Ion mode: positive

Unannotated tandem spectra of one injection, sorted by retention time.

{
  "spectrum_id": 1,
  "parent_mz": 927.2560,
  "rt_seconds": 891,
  "masses": [927.259],
  "heights": [100]
}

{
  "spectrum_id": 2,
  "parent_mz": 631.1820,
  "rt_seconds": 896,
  "masses": [121.102, 151.051, 192.004, 209.030, 209.046, 210.020, 232.116, 264.284, 347.190, 374.309, 388.319, 529.522, 615.437, 631.179],
  "heights": [1, 2, 1, 2, 1, 1, 1, 1, 1, 1, 1, 1, 1, 100]
}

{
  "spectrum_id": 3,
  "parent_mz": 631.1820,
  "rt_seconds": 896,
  "masses": [82.976, 223.067, 223.107, 252.172, 268.029, 334.222, 407.333, 433.088, 462.650, 528.958, 546.620, 571.509, 591.658, 631.181],
  "heights": [1, 1, 1, 1, 1, 1, 1, 1, 1, 1, 1, 1, 1, 100]
}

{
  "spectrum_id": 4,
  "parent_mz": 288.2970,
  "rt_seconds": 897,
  "masses": [70.069, 85.103, 88.078, 89.083, 102.087, 106.090, 107.092, 108.089, 191.008, 192.087, 222.945, 248.993, 270.283, 288.299],
  "heights": [33, 5, 100, 8, 8, 57, 7, 6, 7, 10, 6, 8, 8, 55]
}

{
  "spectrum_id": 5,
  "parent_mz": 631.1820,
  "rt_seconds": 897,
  "masses": [109.108, 195.111, 209.016, 265.019, 267.000, 271.992, 284.061, 289.177, 364.189, 403.266, 469.466, 518.796, 611.444, 631.180],
  "heights": [1, 1, 1, 1, 1, 1, 1, 1, 1, 1, 2, 1, 1, 100]
}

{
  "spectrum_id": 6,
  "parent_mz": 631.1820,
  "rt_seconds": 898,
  "masses": [73.056, 169.050, 188.038, 261.145, 270.005, 297.309, 301.059, 318.180, 319.200, 368.181, 458.377, 570.453, 582.383, 631.176],
  "heights": [1, 1, 2, 1, 1, 1, 2, 2, 2, 1, 1, 1, 1, 100]
}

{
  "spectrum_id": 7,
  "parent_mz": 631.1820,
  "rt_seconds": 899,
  "masses": [162.927, 208.049, 209.998, 264.276, 271.251, 283.047, 284.053, 343.104, 396.257, 498.846, 543.491, 618.480, 629.480, 631.177],
  "heights": [2, 2, 2, 2, 3, 1, 4, 1, 2, 2, 1, 3, 2, 100]
}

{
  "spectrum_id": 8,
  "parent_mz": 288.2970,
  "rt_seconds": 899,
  "masses": [70.068, 71.089, 88.078, 102.091, 102.098, 106.089, 107.092, 149.105, 193.101, 248.989, 250.976, 252.951, 270.283, 288.293],
  "heights": [54, 9, 79, 5, 7, 97, 11, 9, 5, 9, 13, 12, 19, 100]
}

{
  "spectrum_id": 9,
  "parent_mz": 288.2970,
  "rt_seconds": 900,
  "masses": [70.068, 71.090, 85.107, 88.080, 102.096, 105.974, 106.090, 107.093, 247.042, 248.994, 250.977, 252.957, 271.279, 288.295],
  "heights": [32, 12, 8, 100, 6, 8, 47, 7, 7, 6, 10, 9, 9, 21]
}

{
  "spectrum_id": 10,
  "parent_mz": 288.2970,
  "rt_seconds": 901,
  "masses": [70.069, 71.089, 85.100, 88.080, 102.096, 106.089, 116.061, 178.970, 205.028, 222.941, 248.996, 250.968, 270.283, 288.294],
  "heights": [15, 9, 5, 100, 22, 73, 5, 5, 9, 13, 13, 6, 11, 45]
}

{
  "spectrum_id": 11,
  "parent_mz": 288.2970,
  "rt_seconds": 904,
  "masses": [68.056, 70.061, 70.067, 88.079, 102.096, 106.090, 178.969, 182.991, 203.010, 224.925, 250.977, 270.275, 275.145, 288.298],
  "heights": [7, 11, 41, 77, 7, 100, 8, 6, 16, 9, 12, 6, 6, 44]
}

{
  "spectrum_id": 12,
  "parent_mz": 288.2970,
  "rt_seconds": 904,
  "masses": [70.068, 71.090, 86.061, 88.078, 102.095, 106.090, 106.098, 108.068, 222.947, 226.122, 245.270, 248.997, 252.949, 270.292],
  "heights": [31, 8, 9, 100, 11, 85, 27, 4, 12, 5, 4, 7, 5, 10]
}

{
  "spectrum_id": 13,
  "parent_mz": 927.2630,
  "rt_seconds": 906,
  "masses": [927.259, 927.342],
  "heights": [100, 1]
}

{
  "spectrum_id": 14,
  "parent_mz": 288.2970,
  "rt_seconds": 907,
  "masses": [70.068, 85.103, 88.080, 102.094, 102.105, 106.091, 107.085, 145.096, 179.002, 248.994, 250.971, 252.946, 273.971, 288.299],
  "heights": [35, 8, 100, 6, 9, 53, 10, 6, 6, 8, 12, 15, 6, 16]
}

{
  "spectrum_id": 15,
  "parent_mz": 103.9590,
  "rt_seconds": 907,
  "masses": [65.042, 66.048, 67.059, 77.040, 78.035, 78.041, 92.059, 93.061],
  "heights": [43, 38, 27, 47, 27, 23, 71, 100]
}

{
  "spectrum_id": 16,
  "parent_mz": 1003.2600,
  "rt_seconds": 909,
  "masses": [289.221, 694.488, 1001.724, 1003.260],
  "heights": [1, 1, 1, 100]
}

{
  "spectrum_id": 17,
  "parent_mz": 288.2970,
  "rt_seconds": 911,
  "masses": [70.069, 71.090, 88.079, 89.081, 102.094, 106.089, 108.069, 177.114, 248.997, 250.973, 270.281, 270.296, 271.298, 288.295],
  "heights": [33, 8, 100, 7, 14, 49, 4, 6, 6, 11, 11, 8, 15, 51]
}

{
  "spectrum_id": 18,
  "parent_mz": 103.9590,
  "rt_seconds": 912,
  "masses": [65.039, 66.049, 67.063, 77.041, 78.036, 92.054, 93.058],
  "heights": [15, 37, 18, 18, 49, 100, 32]
}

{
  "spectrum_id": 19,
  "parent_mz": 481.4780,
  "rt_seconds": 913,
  "masses": [88.079, 89.082, 212.246, 224.246, 240.238, 241.242, 242.252, 243.257, 252.240, 451.491],
  "heights": [28, 1, 2, 2, 100, 17, 32, 4, 3, 1]
}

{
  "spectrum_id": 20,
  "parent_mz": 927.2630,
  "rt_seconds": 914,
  "masses": [268.995, 927.259],
  "heights": [1, 100]
}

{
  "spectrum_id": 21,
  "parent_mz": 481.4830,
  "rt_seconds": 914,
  "masses": [72.049, 88.079, 89.084, 212.242, 224.248, 240.238, 241.242, 242.254, 243.257, 252.240, 253.239, 254.290],
  "heights": [2, 30, 1, 2, 2, 100, 10, 34, 5, 2, 1, 1]
}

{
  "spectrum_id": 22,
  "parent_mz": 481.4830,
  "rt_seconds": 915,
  "masses": [72.049, 88.079, 89.082, 212.248, 224.243, 240.237, 241.242, 242.253, 243.255, 252.234, 254.245],
  "heights": [1, 21, 1, 1, 1, 100, 16, 24, 3, 2, 1]
}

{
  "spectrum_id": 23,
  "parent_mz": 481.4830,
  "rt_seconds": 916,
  "masses": [88.079, 89.080, 212.243, 240.237, 241.241, 242.252, 243.252, 252.238],
  "heights": [26, 1, 2, 100, 10, 27, 4, 2]
}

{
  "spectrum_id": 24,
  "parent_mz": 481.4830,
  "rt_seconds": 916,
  "masses": [72.048, 88.079, 212.240, 224.243, 240.237, 241.240, 242.253, 243.257, 252.234, 254.255],
  "heights": [1, 26, 2, 1, 100, 15, 35, 4, 2, 1]
}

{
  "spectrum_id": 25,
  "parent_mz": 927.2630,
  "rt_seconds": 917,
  "masses": [267.002, 357.071, 927.260],
  "heights": [1, 1, 100]
}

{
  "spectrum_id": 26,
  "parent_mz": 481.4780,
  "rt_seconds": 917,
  "masses": [72.050, 74.064, 88.079, 89.081, 224.245, 240.238, 241.241, 242.252, 243.256, 252.238, 481.485],
  "heights": [2, 1, 25, 1, 2, 100, 13, 27, 4, 2, 1]
}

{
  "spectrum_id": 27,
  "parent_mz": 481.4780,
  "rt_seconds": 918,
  "masses": [72.048, 88.079, 89.084, 212.242, 224.243, 230.251, 240.238, 241.241, 242.254, 243.254, 252.240, 254.251],
  "heights": [1, 26, 1, 3, 1, 2, 100, 13, 31, 3, 2, 1]
}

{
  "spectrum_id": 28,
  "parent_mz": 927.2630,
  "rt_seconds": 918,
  "masses": [343.028, 927.261],
  "heights": [1, 100]
}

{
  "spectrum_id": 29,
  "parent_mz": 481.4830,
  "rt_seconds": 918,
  "masses": [72.048, 88.079, 224.241, 230.255, 240.238, 241.240, 242.253, 243.258, 252.231],
  "heights": [3, 23, 2, 1, 100, 14, 29, 3, 1]
}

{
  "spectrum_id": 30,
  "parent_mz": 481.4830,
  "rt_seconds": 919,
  "masses": [72.047, 88.079, 188.784, 212.247, 224.241, 230.255, 240.238, 241.244, 242.253, 243.256, 252.238, 254.256],
  "heights": [2, 28, 1, 2, 1, 1, 100, 13, 31, 1, 2, 1]
}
